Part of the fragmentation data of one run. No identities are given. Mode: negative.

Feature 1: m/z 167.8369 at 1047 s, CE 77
132.868 100
167.837 9
63.418 3
73.319 3
53.776 3
95.295 3
95.819 3
124.100 2

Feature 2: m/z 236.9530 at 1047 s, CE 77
116.929 100
99.926 35
114.936 18
162.917 5
100.934 4
94.950 3
192.890 3
205.069 2
94.923 2

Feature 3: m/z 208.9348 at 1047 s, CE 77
69.654 100
164.178 86
193.553 78
47.264 77

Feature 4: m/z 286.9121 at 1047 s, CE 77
232.925 100
214.914 37
154.948 12
69.974 5
68.931 4

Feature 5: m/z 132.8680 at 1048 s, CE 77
132.868 100
115.004 24
71.014 13
72.993 3

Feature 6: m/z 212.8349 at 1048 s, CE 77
114.936 100
123.902 37
212.836 11
123.281 4
67.743 4
51.694 3
89.185 3

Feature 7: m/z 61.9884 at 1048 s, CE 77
61.988 100
45.994 7

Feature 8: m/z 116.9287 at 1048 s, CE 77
116.929 100
99.926 37
73.029 3
44.956 1
99.009 1
85.061 1

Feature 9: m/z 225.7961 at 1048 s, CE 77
125.900 100
225.796 27
127.897 25
123.902 24
93.926 4
117.068 3
59.913 3

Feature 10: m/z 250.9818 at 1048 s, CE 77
178.985 100
61.320 98
244.005 97
88.574 94
68.362 89
85.877 88
81.769 86
65.730 85

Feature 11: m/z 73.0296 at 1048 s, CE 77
73.030 100
43.887 7

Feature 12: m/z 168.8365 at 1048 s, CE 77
168.837 100
41.136 28
43.452 28
85.825 26
53.370 25
69.139 24
79.096 24
111.645 23
86.904 23
110.540 23

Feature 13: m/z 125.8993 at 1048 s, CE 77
125.900 100
120.026 1
56.033 1
56.530 1
106.763 1

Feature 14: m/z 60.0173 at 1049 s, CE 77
60.017 100

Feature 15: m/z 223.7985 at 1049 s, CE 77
125.900 100
123.902 99
223.799 25

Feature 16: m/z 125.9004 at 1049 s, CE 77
125.900 100
79.755 1
123.506 1
80.005 1

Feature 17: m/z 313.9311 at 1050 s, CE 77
61.989 100
152.966 10
158.730 8
146.025 8
214.312 8

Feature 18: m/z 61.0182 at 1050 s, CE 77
61.018 100
48.938 1

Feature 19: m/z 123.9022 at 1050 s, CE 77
123.902 100
41.015 2
82.041 1
87.012 1
86.019 1

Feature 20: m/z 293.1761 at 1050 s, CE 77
221.154 100
274.880 64
236.106 64
220.147 48
214.916 10
240.818 9
135.851 8

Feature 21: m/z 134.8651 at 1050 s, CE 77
134.866 100
99.926 4
101.252 2
42.370 2

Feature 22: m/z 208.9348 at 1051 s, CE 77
154.949 100
192.242 56
93.666 56
59.115 50

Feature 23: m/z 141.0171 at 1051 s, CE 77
59.014 100

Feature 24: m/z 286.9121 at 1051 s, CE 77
232.925 100
214.915 35
154.948 12
117.095 5

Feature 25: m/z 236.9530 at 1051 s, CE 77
116.929 100
99.926 36
114.936 20
162.916 6
100.934 4
219.122 3

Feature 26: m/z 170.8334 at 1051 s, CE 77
170.834 100
127.950 17
49.955 15
47.048 15

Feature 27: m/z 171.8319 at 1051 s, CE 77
134.866 100
136.863 91
83.025 47
171.832 22
103.957 10
41.015 6

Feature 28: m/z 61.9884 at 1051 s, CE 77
61.988 100
45.994 7

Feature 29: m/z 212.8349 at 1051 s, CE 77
114.937 100
123.902 40
212.835 9
156.940 3

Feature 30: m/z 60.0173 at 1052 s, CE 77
60.017 100
59.985 1

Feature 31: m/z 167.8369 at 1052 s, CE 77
132.868 100
167.837 11
58.569 3
80.605 3

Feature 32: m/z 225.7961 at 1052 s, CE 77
125.900 100
127.898 26
123.903 22
225.796 15
204.002 3
63.917 3

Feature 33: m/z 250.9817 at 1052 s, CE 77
149.117 100
198.139 90
136.726 90
103.430 87
54.171 86

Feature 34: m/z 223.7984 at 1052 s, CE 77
123.902 100
125.900 91
223.798 21
184.578 3
54.450 2
139.569 2
64.678 2
64.346 2
137.279 2
67.557 2

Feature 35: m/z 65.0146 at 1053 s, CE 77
65.015 100
49.637 1

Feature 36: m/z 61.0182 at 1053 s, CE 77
61.018 100
60.993 1

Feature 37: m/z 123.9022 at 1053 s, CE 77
123.902 100
53.972 2
46.910 1
82.041 1
94.030 1
96.045 1
60.894 1

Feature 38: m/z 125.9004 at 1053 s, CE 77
125.900 100
111.818 1
42.610 1

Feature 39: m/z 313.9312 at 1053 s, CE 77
61.988 100
95.472 7
153.688 7
129.777 7
91.774 7
93.342 7
50.908 6

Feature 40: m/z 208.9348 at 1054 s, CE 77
154.947 100
73.950 81
107.969 77
114.872 67

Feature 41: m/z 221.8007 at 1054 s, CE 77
123.902 100
221.801 9

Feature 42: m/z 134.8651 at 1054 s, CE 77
134.866 100
99.926 4
90.891 2
53.967 1

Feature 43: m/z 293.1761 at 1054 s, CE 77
221.155 100
274.881 75
236.105 53
220.148 50
214.914 10
271.831 9
216.126 9
119.112 8
123.916 8

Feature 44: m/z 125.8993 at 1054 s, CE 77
125.900 100
103.079 1
89.975 1
109.979 1
51.011 1

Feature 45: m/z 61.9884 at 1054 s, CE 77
61.988 100
45.994 7

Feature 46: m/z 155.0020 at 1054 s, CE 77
76.970 100

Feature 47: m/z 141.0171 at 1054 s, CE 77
59.014 100

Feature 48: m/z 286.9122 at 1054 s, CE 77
232.925 100
214.915 34
154.948 11
95.557 5
55.684 5
63.479 4

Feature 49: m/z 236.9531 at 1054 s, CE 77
116.929 100
99.926 34
114.936 26
162.916 5
100.934 4
177.903 3
141.890 3
103.959 3

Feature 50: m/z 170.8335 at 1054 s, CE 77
170.833 100
135.910 16
71.940 16

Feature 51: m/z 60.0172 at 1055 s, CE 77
60.017 100
59.985 1

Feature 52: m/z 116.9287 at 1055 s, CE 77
116.929 100
99.926 29
73.029 2

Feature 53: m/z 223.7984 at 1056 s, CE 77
125.900 100
123.902 91
223.798 21
134.865 2
157.108 2

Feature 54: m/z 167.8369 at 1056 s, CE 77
132.868 100
167.837 14
162.151 3
66.072 3

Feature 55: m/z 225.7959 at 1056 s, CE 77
125.900 100
127.897 23
123.902 22
225.796 16
155.202 4

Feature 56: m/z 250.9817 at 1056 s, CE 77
148.891 100
161.296 80

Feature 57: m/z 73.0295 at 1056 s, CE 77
73.030 100
43.297 6

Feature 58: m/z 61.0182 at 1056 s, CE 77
61.018 100
42.029 1

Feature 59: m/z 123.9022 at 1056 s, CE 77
123.902 100
94.030 2
41.015 2
46.648 1
84.609 1

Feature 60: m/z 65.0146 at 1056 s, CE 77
65.015 100
41.601 2

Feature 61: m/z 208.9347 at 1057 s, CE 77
154.947 100
58.144 93
56.178 80
186.476 76
176.888 75
78.210 74
48.591 74
167.415 65

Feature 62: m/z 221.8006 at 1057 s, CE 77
123.902 100
221.800 16

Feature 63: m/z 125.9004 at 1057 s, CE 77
125.900 100
60.199 2

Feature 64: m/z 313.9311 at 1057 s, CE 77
61.988 100
191.346 8
163.367 7
158.178 7
123.498 7
100.996 6
50.419 6

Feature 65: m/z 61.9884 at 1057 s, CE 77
61.988 100
45.994 7

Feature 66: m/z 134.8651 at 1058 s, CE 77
134.866 100
99.926 6
41.003 2

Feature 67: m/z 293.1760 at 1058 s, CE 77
221.155 100
274.881 69
220.147 65
236.105 64
214.914 12
293.178 10
52.900 9

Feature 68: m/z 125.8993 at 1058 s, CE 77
125.900 100
89.156 2

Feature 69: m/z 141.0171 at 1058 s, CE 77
59.014 100

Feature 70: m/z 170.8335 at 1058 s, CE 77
170.834 100
71.905 23
54.956 17

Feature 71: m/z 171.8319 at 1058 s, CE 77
134.866 100
136.863 96
83.025 47
171.832 26
41.015 10
103.957 10
79.092 8

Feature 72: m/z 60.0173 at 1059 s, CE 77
60.017 100
59.985 1

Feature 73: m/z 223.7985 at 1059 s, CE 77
123.902 100
125.900 93
223.798 22
134.865 3
90.934 2

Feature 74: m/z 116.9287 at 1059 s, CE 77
116.929 100
99.926 37
73.030 3

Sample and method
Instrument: Thermo Orbitrap Exploris 240
Run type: blank
Sample: material: Bacterial cells
Data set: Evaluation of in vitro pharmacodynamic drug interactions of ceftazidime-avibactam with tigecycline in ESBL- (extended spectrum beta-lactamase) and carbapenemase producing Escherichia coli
